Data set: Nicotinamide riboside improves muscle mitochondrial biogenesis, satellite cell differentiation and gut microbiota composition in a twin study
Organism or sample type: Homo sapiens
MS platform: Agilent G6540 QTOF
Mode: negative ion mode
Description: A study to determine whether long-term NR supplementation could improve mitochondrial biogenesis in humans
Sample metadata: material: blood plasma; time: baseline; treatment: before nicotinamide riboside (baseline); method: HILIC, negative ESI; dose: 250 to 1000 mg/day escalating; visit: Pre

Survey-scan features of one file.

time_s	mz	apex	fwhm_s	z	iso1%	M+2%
303	406.989	1.7e3	4	-	-	-
303	240.990	1.6e3	14	-	-	-
303	678.996	1.6e3	5	-	-	-
303	320.998	1.5e3	6	-	-	-
303	499.001	1.4e3	4	-	-	-
303	512.998	1.3e3	8	-	-	-
304	510.998	1.3e3	14	-	-	-
304	302.989	1.5e3	18	-	-	-
305	560.997	1.6e3	38	-	-	-
305	342.986	1.6e3	12	-	-	-
305	468.996	1.3e3	4	-	-	-
305	722.999	1.2e3	45	-	-	-
306	424.992	1.5e3	5	-	-	-
306	612.991	1.3e3	4	-	-	-
306	821.004	1.2e3	20	-	-	-
306	456.987	1.2e3	4	-	-	-
306	452.991	1.5e3	7	-	-	-
307	696.999	1.5e3	76	-	-	-
307	262.994	1.3e3	5	-	-	-
307	252.990	1.2e3	9	-	-	-
307	780.995	1.2e3	11	-	-	-
307	272.990	1.2e3	5	-	-	-
308	662.997	1.2e3	38	-	-	-
308	633.002	1.2e3	9	-	-	-
309	456.995	1.6e3	4	-	-	-
309	510.991	1.4e3	17	-	-	-
309	366.992	1.3e3	11	-	-	-
309	386.991	1.9e3	8	-	-	-
309	304.990	1.7e3	6	-	-	-
309	388.994	1.5e3	21	-	-	-
310	444.979	1.9e3	9	-	-	-
310	296.997	1.7e3	31	-	-	-
310	252.991	1.6e3	7	-	-	-
310	693.000	1.5e3	30	-	-	-
310	644.987	1.4e3	10	-	-	-
310	712.996	1.3e3	12	-	-	-
310	288.999	1.2e3	3	-	-	-
310	132.868	1.2e3	24	-	-	-
310	212.993	1.2e3	4	-	-	-
310	476.985	1.2e3	6	-	-	-
310	170.944	1.2e3	24	-	-	-
311	466.994	1.8e3	31	-	-	-
311	340.993	1.7e3	4	-	-	-
311	610.996	1.3e3	34	-	-	-
311	278.990	1.2e3	16	-	-	-
311	982.999	1.2e3	36	-	-	-
312	314.990	1.8e3	103	-	-	-
312	256.988	1.8e3	39	-	-	-
312	520.994	1.6e3	56	-	-	-
312	590.992	1.5e3	10	-	-	-
312	430.991	1.4e3	17	-	-	-
312	316.946	1.3e3	5	-	-	-
312	739.004	1.2e3	6	-	-	-
312	747.004	1.2e3	6	-	-	-
312	384.992	2.0e3	12	-	-	-
312	218.989	2.0e3	84	-	-	-
312	290.994	1.8e3	4	-	-	-
312	336.993	1.8e3	15	-	-	-
312	500.987	1.8e3	7	-	-	-
312	378.995	1.6e3	30	-	-	-
312	262.991	1.4e3	4	-	-	-
312	694.987	1.3e3	8	-	-	-
313	416.996	1.8e3	24	-	-	-
313	180.982	1.8e3	13	-	-	-
313	582.995	1.7e3	85	-	-	-
313	392.987	1.6e3	9	-	-	-
313	398.991	1.5e3	9	-	-	-
313	864.997	1.2e3	17	-	-	-
313	274.991	2.1e3	12	-	-	-
313	352.991	1.7e3	29	-	-	-
313	594.985	1.6e3	18	-	-	-
313	706.995	1.5e3	51	-	-	-
313	776.994	1.5e3	14	-	-	-
313	208.986	1.4e3	15	-	-	-
313	784.994	1.2e3	18	-	-	-
313	209.004	1.2e3	22	-	-	-
314	368.990	2.1e3	27	-	-	-
314	660.997	1.5e3	22	-	-	-
314	644.977	1.5e3	7	-	-	-
314	266.989	1.4e3	7	-	-	-
314	576.995	1.3e3	23	-	-	-
314	726.997	1.2e3	34	-	-	-
314	743.000	1.2e3	43	-	-	-
314	757.001	1.2e3	40	-	-	-
314	787.000	1.2e3	67	-	-	-
315	262.993	2.0e3	6	-	-	-
315	536.996	2.0e3	26	-	-	-
315	444.984	1.9e3	2	-	-	-
315	494.984	1.9e3	31	-	-	-
315	516.996	1.7e3	32	-	-	-
315	550.994	1.6e3	34	-	-	-
315	462.991	1.6e3	60	-	-	-
315	524.993	1.5e3	20	-	-	-
315	616.996	1.5e3	42	-	-	-
315	568.995	1.5e3	17	-	-	-
315	558.993	1.5e3	55	-	-	-
315	380.990	1.4e3	9	-	-	-
315	716.997	1.3e3	49	-	-	-
315	190.995	1.3e3	20	-	-	-
315	752.998	1.3e3	7	-	-	-
315	310.991	1.2e3	12	-	-	-
315	736.997	1.2e3	46	-	-	-
315	798.999	1.2e3	63	-	-	-
315	744.990	1.2e3	22	-	-	-
315	843.003	1.2e3	39	-	-	-
315	729.001	1.2e3	18	-	-	-
315	322.993	2.1e3	29	-	-	-
315	306.998	2.0e3	9	-	-	-
315	292.989	2.0e3	6	-	-	-
315	452.994	1.9e3	143	-	-	-
315	518.994	1.7e3	65	-	-	-
315	410.995	1.6e3	14	-	-	-
315	404.993	1.6e3	52	-	-	-
315	504.996	1.6e3	62	-	-	-
315	622.994	1.6e3	105	-	-	-
315	807.000	1.4e3	54	-	-	-
315	636.996	1.4e3	46	-	-	-
315	414.994	1.4e3	24	-	-	-
315	718.998	1.4e3	21	-	-	-
315	282.994	1.3e3	11	-	-	-
315	578.999	1.3e3	4	-	-	-
315	250.994	1.3e3	73	-	-	-
315	674.998	1.3e3	71	-	-	-
315	802.999	1.3e3	29	-	-	-
315	829.000	1.2e3	29	-	-	-
315	384.025	1.2e3	2	-	-	-
315	993.004	1.1e3	23	-	-	-
316	228.992	1.8e3	15	-	-	-
316	484.994	1.7e3	99	-	-	-
316	312.991	1.7e3	24	-	-	-
316	176.998	1.7e3	22	-	-	-
316	566.996	1.6e3	83	-	-	-
316	572.994	1.6e3	54	-	-	-
316	272.992	1.6e3	6	-	-	-
316	348.994	1.6e3	39	-	-	-
316	284.995	1.6e3	21	-	-	-
316	666.996	1.6e3	46	-	-	-
316	672.992	1.6e3	34	-	-	-
316	526.991	1.5e3	53	-	-	-
316	586.997	1.5e3	79	-	-	-
316	606.995	1.5e3	60	-	-	-
316	652.995	1.3e3	55	-	-	-
316	296.992	1.2e3	5	-	-	-
317	386.991	2.0e3	45	-	-	-
317	508.991	1.8e3	44	-	-	-
317	510.995	1.7e3	28	-	-	-
317	664.998	1.6e3	15	-	-	-
317	456.992	1.6e3	50	-	-	-
317	528.992	1.6e3	18	-	-	-
317	105.019	1.6e3	15	-	-	-
317	608.998	1.6e3	19	-	-	-
317	460.995	1.5e3	24	-	-	-
317	684.996	1.4e3	30	-	-	-
317	710.998	1.3e3	42	-	-	-
317	490.992	2.0e3	26	-	-	-
317	600.996	1.7e3	28	-	-	-
317	612.996	1.6e3	62	-	-	-
317	514.996	1.5e3	103	-	-	-
317	480.989	1.5e3	6	-	-	-
317	678.998	1.4e3	112	-	-	-
317	366.999	1.4e3	10	-	-	-
317	662.999	1.3e3	110	-	-	-
317	200.998	1.3e3	21	-	-	-
317	676.989	1.3e3	12	-	-	-
317	822.999	1.2e3	29	-	-	-
318	61.988	2.1e3	15	-	-	-
318	396.992	1.8e3	68	-	-	-
318	512.995	1.8e3	31	-	-	-
318	295.053	1.6e3	17	-	-	-
318	320.994	1.6e3	15	-	-	-
318	584.994	1.5e3	41	-	-	-
318	412.988	1.5e3	21	-	-	-
318	204.991	1.4e3	20	-	-	-
318	626.997	1.4e3	13	-	-	-
318	170.988	1.3e3	15	-	-	-
318	690.995	1.2e3	13	-	-	-
318	879.003	1.2e3	32	-	-	-
318	774.999	1.2e3	68	-	-	-
318	248.996	1.1e3	13	-	-	-
318	450.992	1.9e3	89	-	-	-
318	544.984	1.9e3	12	-	-	-
318	240.991	1.8e3	12	-	-	-
318	242.052	1.7e3	17	-	-	-
318	102.957	1.6e3	13	-	-	-
318	650.997	1.6e3	17	-	-	-
318	364.994	1.4e3	14	-	-	-
318	542.995	1.4e3	18	-	-	-
318	592.996	1.2e3	37	-	-	-
319	474.989	1.9e3	16	-	-	-
319	448.996	1.5e3	18	-	-	-
319	776.999	1.3e3	22	-	-	-
319	768.998	1.2e3	19	-	-	-
319	238.996	1.2e3	62	-	-	-
319	771.002	1.2e3	7	-	-	-
320	422.996	2.0e3	71	-	-	-
320	488.994	1.8e3	36	-	-	-
320	436.993	1.8e3	59	-	-	-
320	316.990	1.7e3	14	-	-	-
320	288.996	1.5e3	7	-	-	-
320	343.045	1.4e3	15	-	-	-
320	688.997	1.3e3	51	-	-	-
320	755.002	1.2e3	19	-	-	-
320	647.003	1.2e3	12	-	-	-
320	866.995	1.2e3	19	-	-	-
320	236.989	1.2e3	7	-	-	-
320	71.014	2.0e3	12	-	-	-
320	506.992	1.7e3	141	-	-	-
320	362.988	1.7e3	15	-	-	-
320	632.996	1.7e3	97	-	-	-
320	332.997	1.6e3	26	-	-	-
320	676.999	1.5e3	12	-	-	-
320	686.998	1.5e3	159	-	-	-
320	360.991	1.4e3	39	-	-	-
320	149.046	1.4e3	9	-	-	-
320	700.999	1.4e3	50	-	-	-
320	679.003	1.4e3	4	-	-	-
320	316.949	1.4e3	13	-	-	-
320	694.985	1.4e3	15	-	-	-
320	746.997	1.3e3	27	-	-	-
321	438.994	1.8e3	79	-	-	-
321	370.996	1.8e3	17	-	-	-
321	502.994	1.7e3	41	-	-	-
321	454.997	1.7e3	35	-	-	-
321	532.996	1.7e3	64	-	-	-
321	614.997	1.7e3	111	-	-	-
321	342.991	1.6e3	10	-	-	-
321	570.993	1.6e3	15	-	-	-
321	644.985	1.5e3	10	-	-	-
321	680.994	1.4e3	46	-	-	-
321	212.995	1.4e3	4	-	-	-
321	897.000	1.2e3	42	-	-	-
321	218.034	1.9e3	15	-	-	-
321	548.996	1.8e3	118	-	-	-
321	480.991	1.4e3	8	-	-	-
321	410.989	1.3e3	11	-	-	-
321	761.000	1.2e3	58	-	-	-
321	661.005	1.2e3	6	-	-	-
322	280.984	2.1e3	32	-	-	-
322	468.992	1.9e3	92	-	-	-
322	580.992	1.7e3	20	-	-	-
322	538.992	1.7e3	56	-	-	-
322	596.996	1.6e3	57	-	-	-
322	168.990	1.5e3	24	-	-	-
322	730.996	1.4e3	25	-	-	-
323	322.996	1.9e3	6	-	-	-
323	486.993	1.7e3	38	-	-	-
323	402.993	1.7e3	31	-	-	-
323	604.995	1.7e3	83	-	-	-
323	384.990	1.6e3	15	-	-	-
323	590.995	1.4e3	39	-	-	-
323	442.992	1.2e3	52	-	-	-
323	670.994	1.2e3	17	-	-	-
323	192.990	1.7e3	24	-	-	-
323	766.999	1.4e3	95	-	-	-
323	380.985	1.3e3	5	-	-	-
323	624.997	1.3e3	60	-	-	-
324	356.993	2.1e3	37	-	-	-
324	240.993	1.9e3	4	-	-	-
324	342.986	1.7e3	8	-	-	-
324	568.995	1.6e3	16	-	-	-
324	760.989	1.3e3	10	-	-	-
324	708.997	1.3e3	50	-	-	-
324	426.988	2.0e3	60	-	-	-
324	472.995	2.0e3	50	-	-	-
324	306.994	1.9e3	32	-	-	-
324	496.994	1.7e3	17	-	-	-
324	334.993	1.7e3	31	-	-	-
324	242.989	1.7e3	35	-	-	-
324	254.989	1.6e3	39	-	-	-
324	944.945	1.2e3	14	-	-	-
324	216.992	1.2e3	14	-	-	-
324	726.999	1.2e3	12	-	-	-
325	424.989	1.8e3	44	-	-	-
325	430.992	1.8e3	5	-	-	-
325	340.999	1.8e3	5	-	-	-
325	118.993	1.7e3	17	-	-	-
325	284.997	1.5e3	7	-	-	-
325	691.001	1.4e3	14	-	-	-
325	658.997	1.4e3	50	-	-	-
325	734.996	1.3e3	45	-	-	-
325	212.990	1.3e3	3	-	-	-
325	868.998	1.2e3	2	-	-	-
325	581.000	1.2e3	5	-	-	-
325	830.998	1.2e3	34	-	-	-
325	252.988	1.2e3	16	-	-	-
326	336.990	2.1e3	21	-	-	-
326	354.991	2.1e3	22	-	-	-
326	304.988	1.8e3	7	-	-	-
326	131.035	1.7e3	12	-	-	-
326	466.996	1.6e3	18	-	-	-
326	534.989	1.6e3	12	-	-	-
326	600.998	1.4e3	6	-	-	-
326	656.997	1.4e3	54	-	-	-
326	289.000	1.3e3	9	-	-	-
326	765.001	1.3e3	23	-	-	-
326	146.988	1.2e3	24	-	-	-
326	444.981	2.0e3	13	-	-	-
326	406.992	1.9e3	30	-	-	-
326	107.035	1.8e3	15	-	-	-
326	286.990	1.7e3	18	-	-	-
326	598.994	1.6e3	40	-	-	-
326	446.991	1.5e3	48	-	-	-
326	638.997	1.4e3	21	-	-	-
326	667.002	1.3e3	12	-	-	-
326	570.999	1.2e3	8	-	-	-
326	720.999	1.2e3	17	-	-	-
326	328.989	1.2e3	11	-	-	-
326	660.997	1.2e3	13	-	-	-
326	724.998	1.2e3	19	-	-	-
326	815.005	1.2e3	9	-	-	-
326	181.061	1.2e3	17	-	-	-
327	500.994	1.8e3	17	-	-	-
327	668.998	1.4e3	33	-	-	-
327	316.994	1.4e3	9	-	-	-
327	392.983	1.2e3	5	-	-	-
328	482.995	2.1e3	68	-	-	-
328	302.990	1.8e3	15	-	-	-
328	650.999	1.3e3	10	-	-	-
328	272.992	1.2e3	6	-	-	-
328	478.995	1.5e3	31	-	-	-
329	440.991	1.5e3	7	-	-	-
329	134.865	1.4e3	39	-	-	-
329	781.001	1.2e3	25	-	-	-
330	350.994	2.0e3	11	-	-	-
330	672.996	1.3e3	24	-	-	-
331	418.000	2.1e3	2	-	-	-
331	249.021	2.1e3	2	-	-	-
331	544.989	1.6e3	28	-	-	-
331	712.995	1.2e3	15	-	-	-
331	858.996	1.2e3	7	-	-	-
331	338.994	2.1e3	31	-	-	-
331	191.995	1.9e3	4	-	-	-
331	682.996	1.4e3	64	-	-	-
331	773.004	1.2e3	18	-	-	-
332	314.988	1.6e3	7	-	-	-
332	588.994	1.5e3	37	-	-	-
332	430.989	1.2e3	6	-	-	-
332	474.987	1.4e3	18	-	-	-
332	292.987	1.3e3	11	-	-	-
333	388.993	2.1e3	21	-	-	-
333	516.997	1.4e3	6	-	-	-
333	560.991	1.2e3	11	-	-	-
334	390.993	1.5e3	5	-	-	-
334	296.997	1.4e3	10	-	-	-
334	732.998	1.3e3	20	-	-	-
334	368.995	1.7e3	4	-	-	-
334	274.993	1.2e3	8	-	-	-
334	402.995	1.2e3	9	-	-	-
334	392.990	1.2e3	6	-	-	-
335	554.992	1.3e3	10	-	-	-
335	814.997	1.3e3	24	-	-	-
335	701.000	1.2e3	6	-	-	-
335	644.990	1.4e3	11	-	-	-
335	783.000	1.3e3	65	-	-	-
335	290.993	1.2e3	6	-	-	-
336	390.998	1.6e3	3	-	-	-
337	558.989	1.3e3	7	-	-	-
338	392.982	1.3e3	4	-	-	-
339	496.994	1.3e3	11	-	-	-
339	538.990	1.6e3	6	-	-	-
340	304.987	1.6e3	10	-	-	-
340	704.997	1.3e3	75	-	-	-
340	779.001	1.3e3	65	-	-	-
340	320.998	1.2e3	8	-	-	-
340	526.990	1.2e3	9	-	-	-
340	829.002	1.2e3	39	-	-	-
340	318.985	1.9e3	6	-	-	-
340	226.992	1.6e3	14	-	-	-
340	352.989	1.5e3	7	-	-	-
340	180.982	1.4e3	5	-	-	-
340	756.993	1.3e3	5	-	-	-
340	809.005	1.2e3	17	-	-	-
341	368.989	1.9e3	41	-	-	-
341	392.989	1.4e3	15	-	-	-
341	528.999	1.4e3	17	-	-	-
341	236.980	1.2e3	12	-	-	-
342	306.997	1.8e3	12	-	-	-
342	256.988	1.7e3	26	-	-	-
342	540.993	1.6e3	92	-	-	-
342	472.999	1.5e3	11	-	-	-
342	416.992	1.4e3	9	-	-	-
342	794.992	1.2e3	19	-	-	-
342	362.990	1.4e3	28	-	-	-
343	570.993	1.5e3	23	-	-	-
343	694.997	1.3e3	14	-	-	-
343	562.993	1.3e3	12	-	-	-
343	272.996	1.3e3	14	-	-	-
343	542.991	1.2e3	7	-	-	-
343	700.998	1.3e3	18	-	-	-
343	626.993	1.3e3	6	-	-	-
343	819.002	1.2e3	20	-	-	-
344	420.995	2.1e3	56	-	-	-
344	516.996	1.4e3	29	-	-	-
344	738.999	1.3e3	40	-	-	-
344	747.000	1.2e3	31	1	46	-
344	875.000	1.2e3	96	-	-	-
344	662.993	1.2e3	14	-	-	-
345	534.998	1.7e3	20	-	-	-
345	580.999	1.5e3	18	-	-	-
345	578.996	1.4e3	41	-	-	-
